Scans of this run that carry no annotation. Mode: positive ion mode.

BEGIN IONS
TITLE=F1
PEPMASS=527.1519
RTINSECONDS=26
242.0017 5
272.0631 7
334.0942 7
338.9727 5
347.0944 21
348.1017 6
365.1057 33
425.2353 11
509.1445 6
522.2828 5
524.2625 9
525.3346 111
527.1579 999
END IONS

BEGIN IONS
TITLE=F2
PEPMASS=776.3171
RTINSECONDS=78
612.2726 16
613.2763 11
614.2712 303
615.2747 74
616.2749 16
626.2719 43
638.2715 21
656.2806 83
657.2831 43
686.2900 17
692.2824 33
704.2765 26
722.2919 168
723.2945 55
724.2979 22
740.3027 75
741.3044 39
742.3083 16
758.3135 61
759.3161 17
774.3295 38
776.3246 999
END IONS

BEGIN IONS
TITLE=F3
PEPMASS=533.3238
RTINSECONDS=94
243.1332 8
283.1281 11
291.2022 57
292.2049 8
303.2403 11
305.2185 274
306.2212 37
319.2328 14
347.2291 54
348.2321 12
369.2136 6
371.2289 7
385.2444 12
387.2232 79
388.2250 13
413.2396 10
429.2343 157
430.2373 37
515.3158 6
531.3492 99
533.3298 999
END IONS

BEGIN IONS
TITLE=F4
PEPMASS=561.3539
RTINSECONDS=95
260.1610 53
283.1291 76
284.1966 672
285.1988 112
302.2074 420
303.2108 46
319.2340 183
384.2114 52
401.2392 570
402.2432 103
429.1725 262
430.1771 52
484.3119 310
485.3143 93
502.3233 999
503.3273 272
504.3279 57
543.3494 181
544.3536 73
557.2866 58
559.2363 354
561.3602 142
END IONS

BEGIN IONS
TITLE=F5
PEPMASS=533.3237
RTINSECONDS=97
243.1340 7
267.1338 6
283.1291 10
291.2027 58
292.2066 9
303.2385 11
305.2188 266
306.2216 36
319.2342 8
347.2294 72
348.2319 9
385.2447 28
387.2242 64
388.2265 14
413.2388 6
429.2343 174
430.2374 34
529.3698 8
531.3499 135
533.3297 999
END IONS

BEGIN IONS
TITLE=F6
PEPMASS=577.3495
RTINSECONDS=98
243.1347 10
257.1126 9
259.1282 21
299.1253 8
300.1927 6
317.2187 7
319.2338 86
320.2367 12
333.2128 17
335.2290 93
336.2324 13
375.2233 6
377.2393 18
401.2396 7
417.2328 9
441.2346 11
457.2305 8
459.2447 74
460.2486 18
559.3432 10
575.3399 181
577.3561 999
END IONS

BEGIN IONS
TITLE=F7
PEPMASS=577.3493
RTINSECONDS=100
257.1126 47
260.1973 113
283.1294 46
300.1557 215
301.1599 38
315.2026 52
319.2340 202
333.2140 51
335.2287 89
342.2024 63
361.2432 54
401.2400 71
418.2662 621
419.2690 120
459.2469 39
460.2758 49
460.3116 55
559.3451 999
560.3478 252
561.3498 38
575.3396 725
577.3543 646
END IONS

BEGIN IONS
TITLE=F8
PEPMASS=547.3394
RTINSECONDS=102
243.1342 6
283.1291 6
305.2188 51
306.2213 6
319.2346 236
320.2376 30
347.2295 31
387.2244 45
388.2269 7
401.2396 10
429.2349 129
430.2380 25
547.3456 999
END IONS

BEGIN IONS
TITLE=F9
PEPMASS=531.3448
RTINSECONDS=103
283.1283 10
289.2237 146
290.2274 17
303.2390 92
304.2427 13
305.2184 61
319.2343 68
331.2347 13
345.2493 42
347.2287 28
361.2448 37
369.2485 11
371.2292 15
385.2444 39
413.2392 25
427.2544 32
480.2241 80
481.2256 21
512.2504 18
528.1865 15
529.3708 228
531.3505 999
END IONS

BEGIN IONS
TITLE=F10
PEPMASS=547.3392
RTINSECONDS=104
243.1339 22
267.1340 21
303.2393 178
304.2423 22
305.2187 60
319.2341 59
361.2449 29
385.2448 140
386.2474 22
427.2554 167
428.2583 28
429.2341 22
443.2501 32
545.3658 999
547.3452 382
END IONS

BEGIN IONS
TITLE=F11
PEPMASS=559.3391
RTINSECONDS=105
243.1339 33
317.2185 493
318.2216 68
319.2334 49
359.2292 15
399.2236 31
401.2383 55
441.2341 70
442.2354 16
443.2494 129
444.2536 29
559.3452 999
END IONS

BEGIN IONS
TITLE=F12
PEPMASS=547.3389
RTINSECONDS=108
243.1340 59
303.2391 159
305.2185 311
306.2211 42
319.2339 57
361.2448 90
385.2444 49
401.2393 68
427.2545 24
443.2500 174
444.2528 37
545.3657 858
547.3448 999
END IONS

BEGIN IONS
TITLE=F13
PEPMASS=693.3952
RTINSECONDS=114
279.1339 25
361.2448 17
397.2442 134
398.2464 22
401.2386 23
415.2540 21
433.2649 20
443.2496 158
444.2534 35
451.2756 42
561.3590 65
562.3613 18
637.3912 17
639.3705 706
640.3730 221
641.3759 40
657.3810 36
658.3820 14
675.3905 116
676.3944 45
689.2423 23
693.4023 999
END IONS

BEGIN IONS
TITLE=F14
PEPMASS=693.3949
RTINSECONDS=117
397.2448 220
401.2368 98
433.2661 49
443.2498 230
444.2526 85
451.2764 54
561.3596 157
637.3926 53
639.3706 751
640.3724 310
641.3724 64
657.3755 61
658.3792 52
673.4101 140
674.4144 44
675.3899 199
676.3899 62
689.2391 97
690.2382 63
691.2409 65
691.4164 49
693.4019 999
END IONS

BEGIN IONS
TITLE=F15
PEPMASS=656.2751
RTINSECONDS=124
279.1343 6
397.1530 13
414.1555 21
415.1574 5
496.1613 23
638.2706 14
654.2855 32
654.3196 11
656.2828 999
END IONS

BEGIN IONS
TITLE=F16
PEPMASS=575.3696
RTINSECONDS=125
257.1495 163
258.1528 18
283.1284 6
319.2339 226
320.2368 26
375.2596 21
401.2390 60
402.2420 8
457.2654 90
458.2679 20
575.3760 999
END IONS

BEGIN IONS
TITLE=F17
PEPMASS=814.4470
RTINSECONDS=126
244.1291 204
291.1700 46
293.1850 35
321.1806 94
418.2323 38
440.2501 999
441.2532 154
487.2909 320
488.2933 77
517.3015 752
518.3041 166
553.3218 55
561.3592 40
730.4131 266
731.4158 114
733.4231 44
742.4119 250
743.4150 70
760.4236 619
761.4258 237
762.4265 53
796.4428 67
END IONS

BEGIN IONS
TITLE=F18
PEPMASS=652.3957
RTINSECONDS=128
244.1292 498
245.1323 64
296.1966 23
310.2128 373
311.2154 62
371.1601 27
381.2853 110
382.2875 24
409.2807 232
410.2835 62
440.2503 999
441.2528 176
442.2549 22
553.3320 27
615.3009 25
652.4021 78
END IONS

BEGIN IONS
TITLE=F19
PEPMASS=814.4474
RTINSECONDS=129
244.1293 218
321.1803 136
440.2501 999
441.2531 137
443.2504 118
487.2909 339
488.2934 121
509.3082 118
517.3015 766
518.3044 176
553.3220 61
561.3589 185
562.3627 70
730.4124 268
731.4171 107
733.4196 70
742.4127 249
743.4146 96
751.4335 66
760.4233 581
761.4248 242
796.4451 109
END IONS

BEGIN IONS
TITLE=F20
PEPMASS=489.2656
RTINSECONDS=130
257.1489 32
261.1235 999
262.1076 50
262.1265 149
277.1542 50
279.1340 924
280.1370 144
281.1401 26
283.1279 24
304.2229 60
305.1502 38
326.2087 26
346.2123 33
374.2073 874
375.2101 204
376.1864 894
377.1892 159
392.2188 65
471.2610 22
486.2765 32
487.3253 48
489.2702 670
END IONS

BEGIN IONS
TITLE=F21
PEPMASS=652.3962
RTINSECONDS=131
244.1293 661
245.1337 104
280.1172 109
310.2126 446
341.1492 184
343.1643 144
361.1761 112
371.1608 243
381.2857 135
389.1703 170
409.2802 290
410.2827 115
427.2549 249
440.2502 999
441.2531 194
567.2808 101
569.2939 97
615.2992 113
648.3361 121
649.3105 97
650.2329 114
652.4004 131
END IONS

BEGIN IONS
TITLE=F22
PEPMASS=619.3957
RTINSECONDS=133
243.1348 16
283.1294 11
301.1757 183
302.1787 24
314.0864 9
319.2337 156
320.2377 22
361.2438 31
377.2393 106
378.2421 20
401.2396 62
402.2434 12
419.2849 17
443.2487 47
444.2537 14
459.2447 38
460.2491 14
501.2909 55
502.2941 20
615.2750 37
616.2745 17
619.4028 999
END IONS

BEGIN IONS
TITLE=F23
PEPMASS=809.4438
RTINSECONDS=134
243.1338 26
319.2329 47
361.2429 29
367.2085 127
368.2110 24
440.2516 22
443.2495 234
444.2526 66
449.2166 27
509.3052 24
561.3599 766
562.3636 135
563.3665 38
567.3244 223
568.3283 61
569.3393 39
792.2981 95
792.4219 48
793.3067 35
794.3137 40
805.3408 22
809.4513 999
END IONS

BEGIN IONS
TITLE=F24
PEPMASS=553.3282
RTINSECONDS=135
267.1331 44
297.1919 15
307.1764 41
308.1615 23
309.1446 104
325.1870 414
326.1713 92
326.1894 61
327.1744 25
343.1972 176
344.2007 45
377.2186 21
405.2131 18
422.2387 37
423.2222 39
440.2501 464
441.2534 91
536.3066 47
537.3111 21
550.3195 47
551.3234 19
553.3340 999
END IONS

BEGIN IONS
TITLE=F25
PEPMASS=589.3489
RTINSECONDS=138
243.1340 151
244.1373 21
283.1289 54
319.2338 20
347.2290 999
348.2323 184
361.2448 162
362.2474 24
401.2396 179
402.2423 28
429.2344 136
430.2370 28
443.2502 505
444.2533 128
END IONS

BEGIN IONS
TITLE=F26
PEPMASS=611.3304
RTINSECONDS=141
609.3216 25
609.3582 999
611.3375 896
END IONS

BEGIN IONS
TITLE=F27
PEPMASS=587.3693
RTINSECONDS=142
243.1336 36
345.2496 999
346.2529 190
347.2291 137
361.2446 143
362.2473 20
385.2446 121
401.2389 36
427.2551 213
428.2579 43
443.2500 88
585.3599 88
END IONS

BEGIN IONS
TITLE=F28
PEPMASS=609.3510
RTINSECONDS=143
607.3414 40
609.3580 999
END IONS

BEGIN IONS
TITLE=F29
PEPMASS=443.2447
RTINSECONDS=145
243.1336 532
244.1367 72
283.1288 999
284.1319 103
326.2068 66
327.2104 23
357.1800 21
443.2468 29
END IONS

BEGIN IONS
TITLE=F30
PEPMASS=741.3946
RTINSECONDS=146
243.1338 59
299.1604 22
361.2437 40
401.2390 57
443.2498 999
444.2527 188
445.2537 29
453.2700 52
463.2531 27
481.2649 133
482.2679 38
493.2433 33
499.2757 706
500.2784 136
512.2847 56
695.3966 25
703.3160 40
723.3901 109
724.3928 44
738.4380 96
739.4406 38
741.3941 375
END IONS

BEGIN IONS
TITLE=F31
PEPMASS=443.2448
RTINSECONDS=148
243.1334 415
244.1353 70
263.1382 20
282.1449 24
283.1283 999
284.1320 98
301.1386 39
319.2338 22
324.2264 42
325.2299 30
326.2063 106
327.2098 28
333.2151 23
342.2373 40
357.1798 24
383.2283 38
401.2379 412
402.2412 63
425.2632 24
440.2928 23
443.2492 148
END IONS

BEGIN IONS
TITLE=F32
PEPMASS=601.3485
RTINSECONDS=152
243.1336 112
283.1285 65
285.1807 26
301.1389 22
319.2337 40
361.2444 999
362.2472 121
401.2393 719
402.2421 108
443.2497 520
444.2525 83
601.3552 693
END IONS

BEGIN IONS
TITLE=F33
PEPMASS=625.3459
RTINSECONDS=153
303.1703 17
319.2333 9
365.2152 8
621.3964 49
622.0283 33
622.3988 16
623.3372 203
623.3734 69
625.3527 999
END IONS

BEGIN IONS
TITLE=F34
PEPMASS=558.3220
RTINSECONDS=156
263.1390 204
264.1419 24
360.1917 999
361.1950 219
END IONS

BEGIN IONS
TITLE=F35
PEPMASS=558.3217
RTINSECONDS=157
263.1389 206
264.1420 24
360.1915 999
361.1948 211
END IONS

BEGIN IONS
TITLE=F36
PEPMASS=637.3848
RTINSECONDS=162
319.1652 224
319.2341 146
320.1684 29
320.2373 16
401.2391 52
402.2418 7
437.2752 14
519.2809 69
520.2839 16
637.3914 999
END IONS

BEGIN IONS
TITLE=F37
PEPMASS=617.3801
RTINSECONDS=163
243.1328 22
257.1494 719
258.1529 94
283.1288 51
361.2444 999
362.2471 157
375.2597 78
391.1970 36
401.2387 195
402.2414 38
443.2484 60
457.2649 419
458.2677 121
614.2712 166
615.2739 51
615.4055 31
END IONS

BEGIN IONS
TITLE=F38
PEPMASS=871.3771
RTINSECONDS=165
349.1862 343
350.1895 69
429.1430 672
430.1454 117
431.1455 39
443.2500 219
444.2516 44
493.2755 40
511.1481 119
549.3017 472
550.3055 124
561.3587 44
629.2585 999
630.2613 242
631.2601 54
711.2612 57
791.4294 538
792.4314 178
793.4343 49
811.4315 37
869.4926 50
871.3838 42
END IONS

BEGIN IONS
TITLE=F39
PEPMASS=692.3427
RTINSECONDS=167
263.1028 105
283.1077 42
299.1236 42
380.1600 166
381.1633 40
410.1702 275
411.1740 57
428.1802 102
530.2968 69
608.3063 495
609.3098 153
620.3070 44
638.3174 999
639.3203 387
640.3228 43
656.3278 127
657.3301 52
674.3392 68
675.3396 42
688.4014 56
689.4059 37
690.3002 51
END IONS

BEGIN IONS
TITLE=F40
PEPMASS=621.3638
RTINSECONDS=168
243.1332 36
245.1283 56
257.1493 31
263.1388 209
264.1418 27
299.1960 60
312.2278 31
319.2333 73
360.1916 999
361.1940 138
361.2440 48
377.2389 39
401.2386 59
408.1907 28
443.2486 45
479.2645 48
499.3108 28
507.2596 49
523.2542 70
617.4219 267
618.4245 106
619.4271 25
END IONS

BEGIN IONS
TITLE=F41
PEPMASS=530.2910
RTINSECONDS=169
256.1438 51
274.1548 327
275.1576 60
283.1281 28
284.1389 572
285.1426 92
302.1496 922
303.1529 181
370.2127 28
371.2072 266
372.2097 66
376.2228 999
377.2249 193
378.2263 26
399.2020 361
400.2049 82
473.2745 42
484.2901 92
485.2938 37
512.2857 94
513.2875 52
530.2963 440
END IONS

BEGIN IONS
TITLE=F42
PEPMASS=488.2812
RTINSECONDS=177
328.1656 999
329.1688 194
488.2858 124
END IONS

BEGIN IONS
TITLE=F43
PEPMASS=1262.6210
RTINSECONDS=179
365.2176 45
437.1633 38
594.3240 999
595.3276 230
596.3277 48
838.4464 119
839.4457 52
979.4916 49
980.4940 43
1100.5737 38
1178.5889 227
1179.5917 104
1180.5929 38
1190.5874 78
1191.5898 69
1208.6011 636
1209.6040 416
1210.6056 125
1244.6217 400
1245.6248 231
1246.6263 83
1262.6337 155
END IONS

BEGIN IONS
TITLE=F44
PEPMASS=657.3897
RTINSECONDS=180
263.1388 81
360.1919 999
361.1951 152
362.1963 24
459.2597 57
653.3839 935
654.3865 282
655.3884 46
END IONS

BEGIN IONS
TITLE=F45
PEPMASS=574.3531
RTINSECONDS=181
263.1395 26
279.1698 31
294.1799 26
315.2070 41
360.2281 80
361.2317 24
362.2069 999
363.2100 211
372.1896 29
376.2225 137
377.2252 28
413.2544 21
441.2480 33
473.2749 808
474.2773 152
475.2810 22
572.3434 104
574.3572 23
END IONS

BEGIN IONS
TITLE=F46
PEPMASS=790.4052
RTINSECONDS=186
286.1759 13
383.2286 178
384.2311 29
408.1907 12
443.2496 6
530.2961 37
531.2986 9
562.2651 10
627.3484 6
788.4138 5
788.4531 25
790.4135 999
END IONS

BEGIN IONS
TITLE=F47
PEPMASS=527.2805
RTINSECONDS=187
263.1386 116
286.1772 61
302.1486 114
312.1228 103
313.1526 75
326.2073 64
328.1650 246
329.1492 999
330.1526 238
338.2408 83
343.1650 69
362.2061 85
365.1339 99
371.1597 144
383.2285 58
399.2014 121
428.2143 66
523.3134 59
524.2936 76
524.3205 65
525.2957 108
527.2839 72
END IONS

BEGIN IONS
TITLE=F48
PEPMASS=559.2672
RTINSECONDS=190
259.1417 17
263.1385 6
319.2331 15
323.2052 7
359.1569 43
360.1599 8
360.1923 16
361.2440 10
401.2393 12
423.2198 23
424.2273 18
459.2571 130
460.2601 28
559.2736 999
END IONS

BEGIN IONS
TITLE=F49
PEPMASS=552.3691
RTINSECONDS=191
255.1709 27
273.1586 18
283.1281 16
296.2328 33
306.2176 78
319.1638 28
319.2323 16
324.2274 681
325.2310 168
326.2081 21
328.2226 21
337.2217 27
342.2388 249
343.2407 71
416.1465 22
421.2798 103
422.2830 29
439.2907 184
440.2936 64
534.3637 15
550.2730 28
552.3745 999
END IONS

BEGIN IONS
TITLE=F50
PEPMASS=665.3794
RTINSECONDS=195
283.1280 43
303.1699 158
305.1498 37
319.1651 999
320.1684 176
345.2491 622
346.2524 90
347.2288 453
348.2313 77
361.2446 63
385.2446 55
401.2386 120
423.2603 41
427.2531 49
429.2324 32
437.2757 55
443.2477 30
503.2846 87
504.2879 28
519.2799 250
520.2836 62
663.3868 52
END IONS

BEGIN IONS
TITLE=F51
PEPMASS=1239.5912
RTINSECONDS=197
295.1021 35
321.0811 66
325.1122 36
339.0919 66
421.3461 429
422.3492 109
423.3603 62
439.3568 999
440.3598 216
457.3669 341
458.3701 96
501.1441 38
553.3873 64
571.3983 116
572.4012 38
589.4092 139
590.4118 54
597.3773 93
615.3874 187
616.3919 69
633.3986 88
634.4023 39
END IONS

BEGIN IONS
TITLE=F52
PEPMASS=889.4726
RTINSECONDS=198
263.1375 21
286.1757 34
360.1913 48
383.2284 975
384.2314 126
385.2324 39
399.1994 30
443.2490 53
507.2585 39
530.2925 26
571.1261 21
627.3489 719
628.3525 199
629.3554 39
661.3315 43
662.3355 22
790.4141 20
791.4140 24
886.4446 20
887.4627 24
889.4815 999
END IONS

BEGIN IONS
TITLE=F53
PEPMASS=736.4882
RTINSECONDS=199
267.1454 48
295.1391 59
319.1645 100
324.2276 260
340.2592 176
341.2620 49
352.2226 77
392.1920 281
393.1951 61
397.2439 999
398.2473 175
419.2504 67
437.3112 384
438.3155 84
439.2904 240
477.2804 70
505.2749 125
510.3280 111
522.4010 125
550.3955 402
551.3972 138
736.4945 247
END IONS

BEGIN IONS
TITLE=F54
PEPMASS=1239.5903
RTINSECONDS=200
295.1032 61
321.0811 65
325.1127 71
403.3347 56
421.3455 465
422.3478 189
423.3587 70
439.3564 999
440.3595 260
457.3667 320
458.3708 124
553.3867 81
571.3976 128
572.4012 54
589.4086 171
590.4139 75
597.3783 96
598.3818 55
615.3864 235
616.3908 88
633.3980 102
634.4017 55
END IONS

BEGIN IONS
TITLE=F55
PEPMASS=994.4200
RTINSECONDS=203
306.1442 243
318.1464 77
389.1807 83
402.1666 230
403.1703 83
419.1905 235
443.2494 508
444.2527 168
562.2639 128
563.2671 78
588.2424 450
589.2479 153
605.2688 89
606.2543 999
607.2579 385
623.2801 176
624.2814 102
755.3001 251
976.4163 274
977.4202 190
990.5571 84
994.4288 666
END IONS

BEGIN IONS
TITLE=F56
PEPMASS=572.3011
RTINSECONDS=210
263.1381 132
264.1414 115
294.0955 82
300.1334 59
316.1652 999
317.1674 157
319.1648 63
319.2335 92
326.2068 76
337.2207 70
341.2024 65
344.1593 500
345.1605 127
356.1587 87
360.1926 89
376.2222 74
409.1510 68
507.1574 95
569.2753 85
569.3081 69
570.2894 82
572.3007 85
END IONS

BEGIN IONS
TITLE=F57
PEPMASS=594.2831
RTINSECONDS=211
259.1690 15
263.1391 33
283.1260 14
294.0968 15
310.1517 17
322.1506 12
326.2075 18
328.1633 16
336.1734 13
356.1614 13
376.2198 12
384.1514 13
401.2398 18
481.2054 119
482.2089 32
483.2043 14
590.2680 23
591.2031 18
591.2604 28
591.3306 18
592.3083 16
594.2889 999
END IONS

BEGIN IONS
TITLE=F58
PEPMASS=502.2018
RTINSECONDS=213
252.1106 83
253.0951 80
263.1395 110
270.1233 999
271.1268 290
273.1574 103
274.1243 89
280.1080 288
298.1172 121
299.1205 81
319.2332 78
342.2161 133
348.1873 78
356.2060 78
360.1932 106
360.2246 81
406.2301 121
438.2420 101
478.7302 80
498.2633 92
499.2426 113
500.2544 80
END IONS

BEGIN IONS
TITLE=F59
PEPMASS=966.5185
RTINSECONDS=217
263.1381 23
360.1915 999
361.1946 138
459.2592 27
508.2759 79
607.3438 129
608.3466 26
END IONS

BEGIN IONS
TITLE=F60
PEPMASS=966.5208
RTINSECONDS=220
263.1389 24
360.1917 999
361.1949 159
459.2595 28
508.2763 95
607.3445 143
608.3472 27
END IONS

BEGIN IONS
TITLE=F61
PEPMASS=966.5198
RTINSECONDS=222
263.1388 21
360.1917 999
361.1946 131
459.2595 27
508.2755 78
607.3440 115
608.3461 24
END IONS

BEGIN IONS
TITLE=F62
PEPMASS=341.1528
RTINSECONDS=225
241.1040 151
242.1115 36
278.2085 49
293.0860 36
296.1373 35
297.1583 36
303.2442 37
318.0363 31
322.1966 119
323.1973 34
338.2113 29
339.1708 30
341.1573 999
END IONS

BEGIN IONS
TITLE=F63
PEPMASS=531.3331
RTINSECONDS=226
255.1126 43
273.1590 117
274.1651 28
283.1043 57
283.1288 56
301.1394 84
309.2158 39
313.2114 999
314.2149 206
318.0969 31
319.1627 48
319.2327 26
330.1998 27
340.2058 27
355.1671 26
362.1956 26
401.2378 29
403.1289 28
527.2802 33
528.2463 36
528.2718 50
529.2751 49
END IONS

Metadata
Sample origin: Streptomyces sp. S29 and Aspergillus niger
Instrument: Bruker maXis II
Preparation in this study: Sec-butanol extracts of ISP2 cultures, desferrioxamine-rich fractions, LC-MS on a Bruker maXis II.
Study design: Streptomyces sp. S29 from the Atacama Desert was grown alone and in co-culture with Aspergillus niger or Botrytis cinerea. Siderophore (desferrioxamine) rich sec-butanol fractions were compared to see how co-culture changes the metabolites.
Treatment: co-culture with Aspergillus niger
Medium: ISP2
Project: Lupine rhizosphere culture collection - Streptomyces sp. S29 coculture dataset
